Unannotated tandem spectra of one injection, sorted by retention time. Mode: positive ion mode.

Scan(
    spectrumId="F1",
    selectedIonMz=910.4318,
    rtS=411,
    peakList={116.0723: 4, 187.1040: 3, 203.0999: 5, 214.1194: 3, 215.1346: 6, 229.1533: 19, 230.1125: 11, 230.1580: 7, 244.1266: 16, 245.1169: 8, 284.1295: 4, 287.1387: 3, 344.1819: 5, 383.2300: 6, 384.2347: 5, 400.1553: 3, 411.1835: 4, 440.2456: 3, 456.2017: 3, 481.2100: 3, 545.2367: 3, 649.3318: 3, 650.3206: 4, 673.3525: 3, 797.3501: 13, 798.3474: 7, 908.4338: 8, 910.4306: 100}
)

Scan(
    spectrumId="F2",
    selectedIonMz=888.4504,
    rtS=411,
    peakList={127.0861: 4, 147.0764: 3, 155.0797: 8, 183.1469: 7, 217.1315: 4, 229.1532: 74, 230.1156: 6, 230.1549: 7, 244.1278: 14, 245.1197: 7, 286.1748: 19, 287.1823: 5, 309.1608: 4, 311.1700: 4, 326.2053: 4, 337.2284: 7, 344.1508: 4, 344.1812: 8, 359.1605: 35, 360.1628: 7, 383.2264: 100, 384.2327: 19, 440.2467: 3, 506.2240: 8, 627.3470: 3, 673.3536: 4, 885.4652: 6, 886.4493: 6}
)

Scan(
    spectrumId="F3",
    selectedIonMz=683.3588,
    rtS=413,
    peakList={133.0602: 2, 213.0864: 8, 229.1503: 3, 230.1123: 100, 231.1159: 11, 327.1906: 4, 329.1829: 3, 355.1853: 11}
)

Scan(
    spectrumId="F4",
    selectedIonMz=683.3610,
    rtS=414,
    peakList={133.0598: 3, 213.0853: 9, 230.1123: 100, 231.1162: 11, 327.1896: 4, 329.1847: 2, 355.1853: 10, 356.1906: 2}
)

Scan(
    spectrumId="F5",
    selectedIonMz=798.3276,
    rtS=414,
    peakList={203.1022: 5, 215.1374: 3, 227.0997: 3, 229.1538: 5, 230.1120: 4, 244.1272: 8, 245.1181: 3, 354.2164: 2, 362.1319: 3, 372.1491: 5, 388.1451: 3, 397.1858: 2, 411.1833: 2, 412.1882: 2, 412.2102: 2, 433.1646: 2, 441.1656: 4, 459.1850: 60, 460.1868: 15, 461.1869: 2, 528.2059: 3, 529.2111: 3, 556.1943: 5, 574.2155: 13, 575.2161: 5, 711.2910: 5, 780.3191: 4, 798.3298: 100}
)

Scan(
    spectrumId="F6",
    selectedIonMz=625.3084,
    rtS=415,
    peakList={116.0692: 3, 177.1121: 2, 183.1485: 14, 201.1225: 4, 206.0557: 3, 211.1429: 19, 228.1332: 15, 229.1523: 7, 230.1151: 2, 273.1331: 16, 284.1234: 7, 301.1286: 15, 312.1542: 5, 326.2073: 9, 327.2046: 4, 397.2082: 3, 398.1830: 8, 399.1842: 3, 477.9891: 3, 496.2708: 3, 511.2652: 2, 540.0048: 7, 541.0064: 3, 558.0181: 2, 622.0280: 100, 623.0334: 34}
)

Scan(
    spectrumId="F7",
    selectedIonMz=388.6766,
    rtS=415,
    peakList={120.0799: 5, 132.0799: 11, 136.0743: 48, 137.0761: 4, 141.0633: 5, 159.0758: 19, 185.0899: 8, 187.0705: 5, 188.1421: 57, 189.1450: 4, 197.1277: 68, 198.1293: 7, 203.1009: 100, 204.1026: 9, 225.1212: 16, 229.0929: 5, 231.1467: 8, 245.1634: 16, 273.0995: 19, 273.1557: 10, 274.1042: 4, 277.1529: 45, 278.1566: 5, 294.1465: 6, 340.1505: 9, 350.1314: 4, 366.1638: 5, 383.1915: 6}
)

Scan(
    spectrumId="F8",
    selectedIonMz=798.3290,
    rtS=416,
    peakList={183.1478: 2, 203.0994: 3, 211.1409: 2, 215.1350: 2, 229.1144: 2, 229.1536: 3, 230.1102: 3, 244.1277: 4, 245.1120: 2, 245.1331: 2, 362.1332: 4, 372.1529: 4, 397.1857: 2, 411.1910: 2, 441.1734: 4, 442.1684: 2, 459.1838: 59, 460.1853: 15, 461.1862: 2, 528.2101: 4, 556.1924: 3, 557.1878: 2, 568.2402: 2, 574.2123: 14, 575.2141: 4, 711.2980: 4, 780.3202: 3, 798.3290: 100}
)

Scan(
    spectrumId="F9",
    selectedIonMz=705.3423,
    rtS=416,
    peakList={183.1499: 11, 186.1246: 5, 198.1272: 5, 201.1223: 9, 211.1421: 17, 229.1141: 7, 229.1514: 12, 230.1129: 12, 235.1056: 5, 244.1274: 9, 245.1146: 7, 312.1552: 8, 350.2039: 6, 351.1430: 19, 373.1659: 6, 375.2330: 8, 379.1388: 10, 447.2212: 9, 448.2423: 5, 464.2491: 19, 590.3156: 6, 591.3066: 12, 616.3301: 28, 617.3326: 10, 643.3325: 5, 688.3098: 37, 689.3144: 10, 705.3392: 100}
)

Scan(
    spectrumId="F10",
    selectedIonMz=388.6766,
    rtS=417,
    peakList={129.0619: 3, 136.0743: 66, 137.0778: 5, 141.0649: 6, 159.0739: 20, 159.1140: 3, 174.1293: 3, 185.0921: 14, 187.0704: 6, 188.0702: 6, 188.1415: 13, 197.1273: 90, 198.1305: 10, 203.1010: 100, 204.1049: 6, 223.1444: 3, 225.1220: 20, 231.1509: 4, 233.1289: 4, 245.1647: 3, 273.0989: 9, 277.1531: 12, 294.1441: 5, 337.2449: 4, 340.1497: 14, 355.2635: 11, 366.1617: 5, 383.1918: 7}
)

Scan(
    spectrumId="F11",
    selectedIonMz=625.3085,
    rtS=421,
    peakList={183.1491: 10, 201.1226: 4, 211.1422: 13, 228.1335: 11, 229.1533: 8, 230.1141: 2, 273.1355: 8, 284.1239: 6, 301.1274: 9, 302.1696: 2, 312.1539: 3, 326.2079: 6, 327.2070: 2, 397.2069: 3, 398.1858: 6, 477.9881: 3, 540.0067: 6, 622.0288: 100, 623.0320: 39}
)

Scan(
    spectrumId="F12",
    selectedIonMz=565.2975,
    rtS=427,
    peakList={120.0780: 3, 133.0592: 5, 133.0862: 4, 175.0863: 3, 193.0965: 65, 194.0975: 10, 198.1219: 5, 213.0859: 13, 221.0894: 30, 222.0930: 3, 226.1167: 29, 227.1153: 5, 229.1517: 5, 230.1125: 100, 231.1157: 15, 243.1311: 6, 318.1439: 6, 329.1819: 5, 339.2019: 11, 340.2067: 4, 440.2561: 6, 446.2015: 16, 447.2040: 5, 451.2178: 3, 468.2436: 27, 469.2466: 7, 559.2869: 7, 563.3748: 6}
)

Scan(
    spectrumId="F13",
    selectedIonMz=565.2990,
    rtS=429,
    peakList={133.0577: 3, 193.0959: 69, 194.0964: 8, 198.1191: 6, 212.1037: 3, 213.0864: 16, 221.0915: 39, 222.0952: 4, 226.1177: 45, 227.1227: 5, 229.1536: 4, 230.1124: 100, 231.1176: 9, 242.1506: 3, 243.1315: 5, 318.1432: 5, 329.1816: 3, 335.1731: 4, 339.2044: 13, 340.2086: 3, 356.2159: 4, 440.2552: 3, 446.2023: 17, 447.2037: 4, 468.2444: 23, 469.2484: 6, 559.2878: 10, 560.2817: 3}
)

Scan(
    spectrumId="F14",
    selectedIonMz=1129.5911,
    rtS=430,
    peakList={221.0923: 20, 226.1203: 9, 229.1584: 8, 230.1138: 18, 244.1326: 7, 245.1152: 9, 318.1463: 8, 326.1882: 7, 329.1813: 12, 344.1841: 14, 440.2489: 7, 446.2045: 44, 447.2044: 12, 455.2840: 6, 468.2423: 17, 472.2382: 6, 559.2862: 49, 560.2763: 11, 581.3275: 8, 583.3234: 12, 688.3313: 100, 689.3328: 37, 690.3372: 10, 801.4121: 64, 802.4173: 20, 803.4333: 8, 900.4827: 47, 901.4807: 18}
)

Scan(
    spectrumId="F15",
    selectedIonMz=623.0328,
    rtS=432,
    peakList={215.1371: 4, 229.1522: 11, 244.1308: 4, 245.1136: 5, 289.9460: 9, 331.9523: 11, 351.9635: 7, 393.9716: 23, 413.9741: 13, 415.9710: 19, 416.9568: 4, 455.9829: 20, 457.9846: 7, 475.9925: 19, 477.9905: 40, 478.9832: 5, 494.0067: 4, 540.0059: 85, 541.0136: 10, 558.0195: 29, 559.0193: 4, 623.0321: 100}
)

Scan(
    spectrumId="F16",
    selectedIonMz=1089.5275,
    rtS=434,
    peakList={215.1376: 6, 229.1552: 10, 233.1290: 20, 244.0927: 8, 244.1268: 11, 245.1125: 14, 261.1236: 66, 262.1260: 23, 274.0870: 7, 279.1330: 9, 343.1640: 12, 344.1800: 12, 374.2060: 10, 376.1841: 100, 377.1876: 33, 414.2027: 7, 440.2453: 6, 454.1939: 73, 455.1994: 13, 489.2718: 14, 573.2690: 14, 583.3219: 8, 601.2623: 76, 602.2645: 40, 697.3324: 7, 714.3472: 56, 715.3440: 18, 716.3510: 8}
)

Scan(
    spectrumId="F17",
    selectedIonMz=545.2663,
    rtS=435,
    peakList={116.0712: 68, 125.0699: 9, 130.0665: 12, 136.0738: 11, 141.1003: 12, 147.0715: 17, 170.0582: 10, 211.1074: 38, 215.1327: 14, 229.1517: 29, 230.1109: 12, 230.1567: 14, 233.1286: 32, 244.0902: 30, 245.1131: 38, 247.1261: 10, 270.1373: 9, 271.1610: 9, 279.1316: 16, 326.1355: 22, 343.1616: 37, 344.1616: 10, 384.1640: 10, 385.1620: 9, 391.1620: 9, 426.2131: 9, 454.1905: 100, 455.1875: 12}
)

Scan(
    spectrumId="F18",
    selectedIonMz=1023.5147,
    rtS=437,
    peakList={215.1362: 2, 217.1257: 3, 229.1534: 9, 230.1123: 3, 244.1282: 5, 245.1127: 10, 259.0992: 2, 262.0964: 2, 274.0958: 2, 326.2189: 2, 366.1500: 2, 373.1581: 2, 380.1709: 2, 383.2296: 9, 384.2303: 6, 526.2798: 2, 583.3080: 3, 584.3299: 3, 594.3279: 2, 627.3521: 3, 628.3522: 2, 629.3594: 2, 781.4677: 2, 827.4274: 6, 828.4348: 3, 910.4301: 4, 911.4296: 2, 1023.5192: 100}
)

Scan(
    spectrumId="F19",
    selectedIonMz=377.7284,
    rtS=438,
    peakList={120.0786: 7, 130.0473: 8, 147.0764: 26, 169.1320: 8, 170.0567: 7, 174.1270: 80, 175.1315: 7, 188.0686: 5, 188.1421: 93, 189.1445: 9, 197.1304: 11, 213.0897: 4, 227.1012: 25, 231.0721: 4, 244.1283: 50, 245.0927: 5, 281.0919: 4, 287.2100: 100, 288.2156: 16, 289.2283: 7, 309.0846: 6, 315.2062: 99, 316.2064: 18, 329.1275: 7, 338.1689: 4, 339.1192: 4, 357.1169: 6, 375.2105: 6}
)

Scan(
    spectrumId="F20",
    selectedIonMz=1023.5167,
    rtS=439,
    peakList={148.0620: 4, 187.1066: 4, 203.0943: 4, 215.1354: 3, 229.1564: 5, 230.1127: 6, 244.1294: 6, 245.1161: 7, 261.1203: 3, 302.1776: 3, 326.2061: 5, 342.1829: 4, 360.1920: 3, 383.2311: 10, 384.2216: 5, 405.2158: 4, 439.2998: 3, 440.2489: 5, 472.2329: 3, 583.3203: 7, 627.3666: 5, 649.3228: 4, 827.4238: 10, 828.4395: 4, 829.4417: 4, 910.4361: 6, 911.4448: 4, 1023.5150: 100}
)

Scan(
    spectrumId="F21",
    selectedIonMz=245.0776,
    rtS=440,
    peakList={120.0758: 29, 124.0880: 41, 129.0935: 28, 130.0282: 53, 134.0603: 53, 154.0696: 33, 158.0927: 28, 172.1134: 33, 181.0948: 38, 182.1317: 30, 184.0722: 34, 187.1059: 37, 197.0895: 44, 199.1004: 30, 214.0910: 61, 217.0879: 65, 218.0924: 45, 219.0894: 100, 220.0781: 65}
)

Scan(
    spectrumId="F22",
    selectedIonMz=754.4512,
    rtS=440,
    peakList={120.0818: 7, 147.0783: 4, 169.1380: 6, 170.0589: 5, 174.1250: 6, 182.1156: 9, 183.1486: 8, 188.1408: 10, 211.1430: 10, 212.1031: 7, 215.1401: 6, 217.1169: 5, 227.1030: 8, 229.1534: 12, 244.1277: 100, 245.1314: 11, 287.2122: 23, 302.1698: 7, 315.2063: 46, 316.2112: 10, 321.1192: 4, 404.1834: 4, 411.1880: 5, 412.2595: 20, 440.2485: 16, 473.2793: 15, 474.2773: 8, 511.3271: 11}
)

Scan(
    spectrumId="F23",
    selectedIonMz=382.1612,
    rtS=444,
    peakList={110.0694: 4, 112.0422: 3, 120.0800: 6, 130.0499: 6, 130.0706: 4, 139.0494: 40, 140.0320: 11, 144.0762: 4, 147.0773: 5, 153.1029: 5, 167.1242: 4, 177.0640: 4, 182.1487: 4, 183.1458: 3, 184.1303: 4, 185.0680: 5, 189.1011: 3, 204.0830: 3, 207.1115: 100, 208.1175: 5, 211.1028: 3, 213.0623: 7, 225.0736: 3, 227.1192: 3, 228.1417: 3, 229.1507: 4, 244.1281: 15, 328.1438: 3}
)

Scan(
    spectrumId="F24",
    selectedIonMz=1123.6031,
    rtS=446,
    peakList={227.0999: 16, 229.1168: 6, 295.1645: 54, 296.1667: 9, 314.1849: 11, 342.1790: 9, 344.1812: 87, 345.1799: 12, 392.2170: 59, 393.2221: 17, 454.2299: 14, 455.2675: 12, 472.2387: 38, 473.2393: 8, 486.2682: 7, 511.2938: 28, 512.2917: 10, 539.2854: 100, 540.2891: 37, 583.3219: 53, 584.3288: 16, 585.3246: 13, 624.3715: 9, 652.3697: 82, 653.3749: 38, 654.3770: 10, 780.4271: 28, 781.4326: 12}
)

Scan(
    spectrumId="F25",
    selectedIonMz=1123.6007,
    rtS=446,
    peakList={227.1015: 10, 295.1642: 60, 296.1664: 12, 314.1847: 15, 344.1808: 79, 345.1838: 17, 392.2173: 48, 393.2203: 14, 454.2254: 16, 455.2178: 9, 455.2617: 12, 472.2399: 37, 473.2460: 13, 511.2899: 31, 512.2946: 10, 539.2860: 100, 540.2910: 43, 541.2918: 9, 583.3230: 56, 584.3238: 19, 585.3266: 12, 624.3713: 7, 652.3682: 89, 653.3723: 41, 654.3719: 7, 780.4265: 32, 781.4307: 16, 926.5017: 7}
)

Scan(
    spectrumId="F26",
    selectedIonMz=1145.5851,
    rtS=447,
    peakList={211.1402: 2, 214.1250: 2, 229.1504: 3, 230.1131: 2, 244.1277: 2, 245.1096: 3, 274.0889: 2, 326.2039: 2, 341.1745: 2, 344.1787: 4, 345.1847: 5, 360.1913: 2, 376.1943: 2, 381.2110: 2, 472.2346: 2, 539.2831: 4, 540.2896: 3, 583.3264: 5, 584.3217: 3, 652.3686: 5, 653.3651: 2, 654.3665: 2, 780.4299: 3, 781.4202: 2, 786.4334: 2, 798.3525: 3, 827.4248: 2, 1145.5897: 100}
)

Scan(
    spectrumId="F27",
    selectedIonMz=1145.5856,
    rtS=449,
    peakList={211.1411: 3, 229.1549: 9, 230.1124: 7, 244.1310: 7, 245.1153: 7, 261.1229: 3, 279.1303: 3, 292.1006: 2, 295.1626: 3, 344.1778: 9, 373.1727: 3, 409.2512: 2, 411.1948: 3, 415.2174: 3, 473.2416: 3, 511.2867: 2, 539.2784: 6, 555.3304: 3, 583.3309: 6, 584.3342: 5, 605.2295: 3, 653.3679: 3, 704.2737: 3, 782.4269: 3, 798.3358: 5, 799.3088: 3, 926.5071: 3, 1145.5850: 100}
)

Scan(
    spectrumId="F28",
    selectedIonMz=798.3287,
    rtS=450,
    peakList={187.1098: 2, 203.1000: 4, 213.0880: 3, 215.1382: 3, 229.1540: 6, 244.1305: 3, 245.1116: 2, 245.1342: 3, 372.1532: 3, 388.1436: 2, 412.1854: 3, 441.1763: 5, 453.1860: 7, 459.1852: 27, 460.1973: 4, 487.1712: 2, 528.2032: 3, 529.1865: 3, 556.1987: 6, 557.1969: 2, 574.2108: 14, 575.2134: 3, 711.2926: 4, 754.3481: 2, 780.3150: 3, 794.3721: 2, 795.3914: 2, 798.3272: 100}
)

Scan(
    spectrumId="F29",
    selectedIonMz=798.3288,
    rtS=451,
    peakList={183.1478: 3, 215.1429: 3, 229.1545: 8, 230.1156: 6, 244.1284: 3, 245.1095: 4, 290.1540: 3, 362.1339: 3, 372.1525: 2, 388.1500: 3, 441.1746: 5, 453.1858: 7, 454.1911: 4, 459.1853: 36, 460.1848: 5, 485.1569: 2, 487.1773: 3, 528.2034: 8, 539.1799: 3, 556.2031: 6, 557.1868: 3, 568.2327: 3, 574.2132: 18, 575.2172: 4, 711.2938: 9, 780.3221: 3, 795.3729: 3, 798.3285: 100}
)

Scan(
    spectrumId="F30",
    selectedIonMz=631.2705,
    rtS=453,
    peakList={147.0756: 4, 159.0918: 3, 169.0756: 4, 183.0899: 9, 184.0755: 17, 185.0787: 4, 188.0701: 5, 199.1085: 3, 211.1422: 4, 213.0854: 4, 215.0802: 15, 229.0961: 100, 229.1554: 3, 230.1005: 13, 231.1131: 4, 240.0965: 3, 241.0801: 10, 242.0858: 3, 255.1505: 5, 257.0909: 3, 258.1076: 19, 259.1029: 3, 276.1182: 4, 283.1443: 6, 328.1604: 4, 356.1592: 4, 437.1954: 4, 485.2020: 4}
)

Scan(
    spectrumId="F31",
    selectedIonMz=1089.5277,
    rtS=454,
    peakList={229.1544: 5, 230.1109: 5, 233.1259: 18, 244.0899: 8, 244.1288: 6, 245.1108: 11, 261.1241: 46, 262.1281: 12, 279.1311: 9, 342.1872: 5, 343.1633: 5, 344.1759: 5, 373.1782: 5, 374.2019: 7, 376.1849: 100, 377.1888: 20, 454.1904: 57, 455.1964: 9, 489.2607: 11, 538.2274: 5, 555.2589: 7, 573.2629: 14, 574.2678: 6, 601.2641: 69, 602.2628: 19, 603.2595: 6, 714.3434: 48, 715.3492: 20}
)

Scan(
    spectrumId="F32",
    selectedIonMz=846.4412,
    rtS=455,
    peakList={107.0839: 3, 111.0413: 3, 119.0844: 100, 120.0880: 11, 121.0897: 2, 129.0521: 5, 135.0790: 54, 136.0831: 5, 147.0644: 8, 229.1526: 2, 244.1247: 2, 281.1367: 30, 282.1428: 5, 283.1444: 2, 415.2093: 75, 416.2121: 20, 417.2160: 4, 432.2385: 2, 437.1916: 88, 438.1941: 4}
)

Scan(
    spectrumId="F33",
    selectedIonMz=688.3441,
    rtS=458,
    peakList={116.0688: 11, 155.0829: 3, 173.0941: 4, 183.1477: 62, 184.1518: 7, 192.1213: 3, 197.1220: 5, 211.1421: 62, 212.1443: 16, 229.1539: 27, 230.1088: 4, 230.1540: 4, 244.1294: 6, 245.1086: 4, 246.1164: 3, 254.1127: 4, 267.0854: 4, 268.0713: 31, 326.2086: 16, 332.1506: 4, 335.1495: 100, 336.1518: 16, 363.1427: 68, 364.1474: 10, 460.1945: 12, 461.1970: 3, 573.2791: 3, 579.2684: 4}
)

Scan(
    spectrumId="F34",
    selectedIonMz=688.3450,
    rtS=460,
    peakList={116.0691: 8, 155.0831: 3, 183.1480: 50, 184.1537: 6, 189.0888: 2, 211.1426: 51, 212.1010: 4, 212.1446: 6, 225.1268: 2, 229.1550: 19, 239.1333: 2, 244.1263: 7, 245.1209: 4, 268.0711: 24, 269.0754: 4, 326.2056: 15, 327.2127: 3, 332.1483: 4, 335.1477: 100, 336.1516: 17, 343.1865: 3, 363.1432: 34, 364.1509: 12, 365.1518: 3, 384.1480: 3, 400.1845: 3, 460.2029: 8, 461.2008: 4}
)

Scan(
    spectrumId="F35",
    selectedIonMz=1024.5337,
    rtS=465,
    peakList={229.1523: 10, 245.1138: 68, 246.1187: 8, 295.1643: 65, 296.1663: 15, 314.1848: 17, 342.1826: 14, 355.1575: 26, 356.1435: 16, 373.1680: 34, 392.2165: 90, 393.2209: 24, 427.2708: 8, 455.2690: 16, 472.2935: 8, 486.2603: 12, 511.2912: 47, 512.2922: 21, 539.2866: 100, 540.2876: 43, 583.3203: 65, 584.3265: 22, 652.3710: 81, 653.3768: 26, 669.3959: 8, 780.4329: 22, 781.4341: 12, 827.4307: 13}
)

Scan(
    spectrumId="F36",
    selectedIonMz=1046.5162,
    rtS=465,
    peakList={101.0669: 4, 144.0698: 4, 215.0754: 3, 227.0913: 5, 229.1156: 4, 229.1510: 10, 230.1131: 4, 244.1322: 4, 245.1127: 14, 274.0954: 6, 292.1071: 4, 326.1980: 3, 331.1639: 4, 344.1804: 5, 376.1867: 4, 440.2430: 3, 455.2720: 3, 539.2780: 3, 549.2523: 3, 583.3179: 5, 638.3480: 3, 639.3508: 4, 641.3054: 3, 692.2215: 3, 781.4523: 3, 827.4375: 4, 828.4466: 3, 1046.5182: 100}
)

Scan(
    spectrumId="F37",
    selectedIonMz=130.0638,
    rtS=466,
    peakList={102.0450: 5, 103.0522: 30, 104.0541: 4, 128.0484: 5, 130.0639: 100}
)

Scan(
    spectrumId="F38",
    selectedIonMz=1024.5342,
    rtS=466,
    peakList={245.1129: 64, 295.1635: 81, 296.1671: 21, 314.1820: 25, 315.1875: 7, 342.1825: 13, 355.1591: 27, 356.1448: 22, 373.1710: 47, 392.2164: 82, 393.2222: 19, 427.2742: 11, 455.2629: 27, 486.2646: 11, 511.2917: 37, 512.2993: 16, 539.2861: 100, 540.2935: 24, 541.2912: 8, 583.3247: 62, 584.3274: 19, 652.3691: 65, 653.3817: 21, 654.3776: 7, 780.4257: 22, 781.4352: 16, 827.4183: 12, 828.4337: 7}
)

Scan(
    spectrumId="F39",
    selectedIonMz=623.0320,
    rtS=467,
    peakList={125.9885: 4, 130.0647: 4, 204.9719: 4, 229.1544: 8, 269.9401: 6, 284.1274: 4, 287.9479: 5, 289.9475: 6, 291.9359: 4, 331.9530: 13, 351.9586: 8, 353.9550: 4, 354.9366: 5, 373.9651: 4, 393.9694: 18, 411.9780: 4, 413.9766: 15, 415.9682: 13, 455.9875: 16, 457.9840: 5, 475.9929: 25, 477.9894: 39, 478.9836: 6, 540.0042: 100, 541.0095: 13, 558.0156: 29, 559.0136: 6, 623.0309: 97}
)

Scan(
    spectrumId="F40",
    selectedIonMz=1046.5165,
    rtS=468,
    peakList={170.0632: 2, 204.0819: 2, 215.1423: 2, 217.1113: 2, 229.1559: 5, 244.1358: 5, 245.1084: 6, 274.0869: 3, 292.1000: 2, 295.1649: 2, 326.2071: 2, 344.1885: 5, 356.1436: 2, 373.1727: 2, 392.2119: 2, 393.2089: 2, 411.1503: 2, 427.2701: 2, 583.3271: 3, 584.3499: 2, 591.3339: 2, 607.2174: 2, 639.3508: 2, 652.3732: 2, 653.3768: 2, 721.3447: 2, 827.4439: 3, 1046.5139: 100}
)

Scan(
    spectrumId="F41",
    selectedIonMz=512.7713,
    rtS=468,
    peakList={120.0802: 13, 147.0756: 7, 170.1148: 13, 171.1139: 6, 171.1470: 5, 181.0957: 6, 195.1117: 9, 207.1145: 13, 217.1327: 41, 229.1520: 5, 244.1338: 8, 245.1134: 100, 246.1116: 11, 246.1296: 14, 247.1200: 5, 283.1303: 14, 295.1631: 42, 300.1348: 7, 314.1842: 8, 342.1751: 17, 355.1619: 12, 358.2087: 17, 359.2057: 6, 392.2158: 17, 427.2671: 7, 455.2642: 22, 472.2896: 15, 486.2637: 8}
)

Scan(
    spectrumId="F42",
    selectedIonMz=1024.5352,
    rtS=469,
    peakList={148.0594: 9, 245.1115: 56, 295.1644: 80, 296.1667: 10, 314.1868: 20, 315.1892: 7, 342.1809: 10, 355.1609: 19, 356.1471: 15, 373.1713: 26, 392.2161: 83, 393.2220: 14, 455.2649: 12, 456.2672: 7, 472.2902: 7, 511.2921: 40, 512.2936: 12, 539.2861: 100, 540.2883: 36, 541.2919: 7, 583.3248: 56, 584.3257: 13, 624.3732: 7, 652.3726: 59, 653.3729: 25, 780.4286: 20, 781.4332: 11, 827.4291: 8}
)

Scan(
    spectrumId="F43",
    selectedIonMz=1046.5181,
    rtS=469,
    peakList={173.0901: 1, 204.0840: 2, 229.1533: 2, 230.1150: 1, 244.1278: 1, 245.1173: 3, 246.1148: 2, 274.0895: 2, 275.0990: 1, 286.1824: 1, 292.0979: 1, 295.1481: 1, 302.1705: 1, 326.2124: 2, 344.1826: 3, 373.1695: 2, 392.2155: 2, 431.1747: 1, 486.2729: 1, 539.2823: 2, 540.2941: 2, 541.2984: 1, 562.2700: 1, 584.3325: 2, 653.3843: 1, 849.3936: 1, 927.4998: 1, 1046.5182: 100}
)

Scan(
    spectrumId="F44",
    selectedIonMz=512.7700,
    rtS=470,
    peakList={120.0787: 6, 148.0589: 5, 151.1229: 6, 170.1174: 11, 195.1110: 7, 209.0858: 5, 217.1318: 21, 218.1381: 7, 227.1040: 8, 229.1526: 8, 233.1611: 6, 245.1138: 100, 246.1149: 16, 261.1547: 5, 283.1262: 19, 295.1641: 30, 296.1673: 5, 299.2587: 6, 342.1820: 17, 343.1815: 6, 356.1508: 6, 358.2141: 12, 392.2158: 11, 393.2196: 5, 427.2726: 6, 455.2626: 19, 472.2901: 15, 486.2688: 6}
)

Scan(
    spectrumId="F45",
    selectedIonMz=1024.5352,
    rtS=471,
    peakList={148.0591: 6, 209.0905: 6, 245.1127: 58, 246.1120: 8, 295.1638: 85, 296.1654: 12, 314.1855: 20, 342.1793: 15, 355.1587: 21, 356.1463: 11, 373.1718: 25, 392.2174: 92, 393.2195: 20, 455.2650: 19, 486.2672: 8, 511.2907: 38, 512.2952: 13, 539.2853: 100, 540.2878: 33, 541.2902: 7, 583.3233: 51, 584.3228: 18, 624.3760: 7, 652.3694: 59, 653.3735: 30, 669.3977: 6, 780.4280: 15, 827.4349: 7}
)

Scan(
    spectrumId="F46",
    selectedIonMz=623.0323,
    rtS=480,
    peakList={186.1231: 11, 229.1565: 7, 266.9256: 4, 267.9377: 4, 289.9420: 7, 290.9298: 5, 291.9381: 7, 331.9532: 11, 333.9548: 4, 349.9665: 4, 351.9602: 7, 352.9481: 6, 353.9545: 8, 393.9718: 24, 413.9740: 15, 414.9613: 5, 415.9724: 15, 416.9684: 4, 455.9868: 20, 457.9785: 5, 475.9907: 19, 477.9905: 33, 478.9954: 6, 540.0057: 100, 541.0082: 16, 542.0165: 5, 558.0165: 35, 623.0318: 97}
)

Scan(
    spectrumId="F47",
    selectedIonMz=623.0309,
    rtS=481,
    peakList={125.9885: 4, 186.1244: 8, 204.9736: 4, 229.1518: 4, 247.9290: 4, 284.1184: 8, 287.9432: 5, 289.9401: 7, 290.9198: 4, 291.9367: 4, 292.9221: 4, 331.9546: 11, 351.9524: 10, 353.9524: 8, 391.9723: 5, 393.9685: 19, 395.9643: 4, 413.9791: 12, 415.9718: 14, 455.9914: 16, 457.9818: 6, 475.9933: 23, 477.9859: 35, 478.9862: 5, 540.0038: 92, 541.0121: 8, 558.0153: 29, 623.0303: 100}
)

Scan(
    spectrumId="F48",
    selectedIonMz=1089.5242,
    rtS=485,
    peakList={211.1049: 8, 211.1448: 7, 229.1543: 10, 233.1315: 16, 244.1242: 11, 245.1082: 10, 261.1240: 62, 262.1300: 10, 263.1354: 7, 342.1758: 9, 344.1897: 12, 376.1859: 100, 377.1878: 34, 427.2037: 8, 454.1909: 63, 455.1973: 17, 489.2702: 21, 504.2557: 8, 513.2712: 7, 555.2442: 8, 573.2715: 20, 601.2554: 80, 602.2669: 18, 604.2878: 8, 638.3482: 7, 714.3404: 38, 715.3523: 17, 716.3484: 7}
)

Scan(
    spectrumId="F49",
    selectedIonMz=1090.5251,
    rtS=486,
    peakList={212.1056: 9, 215.1374: 9, 229.1488: 10, 230.1101: 7, 233.1270: 29, 244.1294: 15, 245.1153: 17, 261.1226: 47, 262.1220: 9, 279.1403: 11, 315.0965: 9, 326.2112: 7, 344.1810: 17, 376.1822: 100, 377.1888: 20, 454.1943: 62, 455.1998: 14, 489.2750: 14, 540.2202: 8, 573.2811: 10, 576.2864: 7, 583.3300: 10, 601.2620: 59, 602.2654: 34, 714.3436: 35, 715.3484: 13, 716.3478: 7, 974.4950: 8}
)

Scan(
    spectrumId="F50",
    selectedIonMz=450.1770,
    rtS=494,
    peakList={120.0773: 5, 125.0344: 2, 130.0642: 51, 144.0423: 3, 150.0543: 3, 158.0579: 2, 176.1389: 2, 201.1257: 2, 232.1000: 7, 233.0974: 3, 244.1308: 4, 245.1053: 70, 246.1118: 25, 257.1062: 25, 259.1216: 12, 275.1154: 34, 276.1212: 6, 303.1125: 12, 305.0958: 3, 312.1077: 2, 321.1228: 100, 322.1266: 19, 323.1259: 4, 334.1655: 4, 336.1790: 3}
)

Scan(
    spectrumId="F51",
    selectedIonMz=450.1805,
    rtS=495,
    peakList={120.0775: 5, 130.0635: 72, 143.0799: 3, 158.0561: 4, 165.0512: 3, 176.1431: 3, 185.0865: 3, 205.0824: 3, 232.0986: 8, 243.0962: 3, 245.1066: 69, 246.1132: 23, 247.1198: 11, 257.1072: 21, 257.1484: 4, 258.1102: 9, 259.1234: 5, 267.0829: 3, 275.1181: 27, 276.1176: 4, 285.0958: 4, 303.1118: 10, 321.1216: 100, 322.1278: 11, 323.1237: 3, 338.1157: 4, 404.1421: 3, 450.1789: 3}
)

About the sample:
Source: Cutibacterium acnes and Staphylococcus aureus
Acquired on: maXis
Strain: KPA171202 and JE2
Medium: BHI liquid medium
Method: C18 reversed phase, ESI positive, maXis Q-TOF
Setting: anaerobic culture
Material: culture supernatant XAD16 extract
Treatment: coculture
Study: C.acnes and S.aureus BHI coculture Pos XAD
